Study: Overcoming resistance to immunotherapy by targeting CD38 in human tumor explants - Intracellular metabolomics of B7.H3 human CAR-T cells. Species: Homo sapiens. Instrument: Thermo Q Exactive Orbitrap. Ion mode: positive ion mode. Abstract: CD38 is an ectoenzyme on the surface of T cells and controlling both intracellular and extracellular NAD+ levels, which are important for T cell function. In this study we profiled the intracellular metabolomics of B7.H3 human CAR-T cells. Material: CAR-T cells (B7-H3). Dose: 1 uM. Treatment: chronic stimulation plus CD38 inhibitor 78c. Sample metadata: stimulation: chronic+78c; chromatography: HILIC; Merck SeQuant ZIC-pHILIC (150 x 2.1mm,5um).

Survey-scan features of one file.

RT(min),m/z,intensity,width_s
10.21,142.123,3.0e5,59
10.21,72.044,2.8e5,10
10.21,146.093,2.7e5,45
10.23,210.035,1.3e6,15
10.23,302.098,1.3e6,19
10.23,146.165,1.0e6,74
10.23,292.027,6.9e5,17
10.23,236.124,6.1e5,13
10.23,511.098,5.9e5,10
10.23,348.022,3.9e5,20
10.23,281.098,3.4e5,10
10.23,314.009,2.8e5,19
10.23,280.102,2.5e5,100
10.25,192.068,6.3e5,19
10.25,250.051,4.6e5,57
10.25,370.004,3.1e5,13
10.25,212.085,2.7e5,42
10.27,188.053,2.1e6,12
10.27,212.043,6.9e5,9
10.27,361.102,6.1e5,10
10.27,377.159,4.6e5,10
10.27,382.088,2.4e5,7
10.27,815.605,2.4e5,14
10.29,383.085,8.5e5,8
10.29,244.048,8.0e5,19
10.29,339.121,8.0e5,12
10.29,773.152,5.1e5,9
10.29,625.115,2.6e5,12
10.29,377.077,2.4e5,6
10.31,204.087,8.0e5,16
10.31,245.113,7.7e5,13
10.31,269.048,6.5e5,20
10.31,630.071,6.4e5,14
10.31,90.091,2.7e5,34
10.33,608.090,2.1e6,13
10.33,167.068,1.3e6,17
10.33,114.066,9.2e5,14
10.33,132.077,5.3e5,14
10.33,109.101,4.7e5,518
10.33,190.119,4.6e5,13
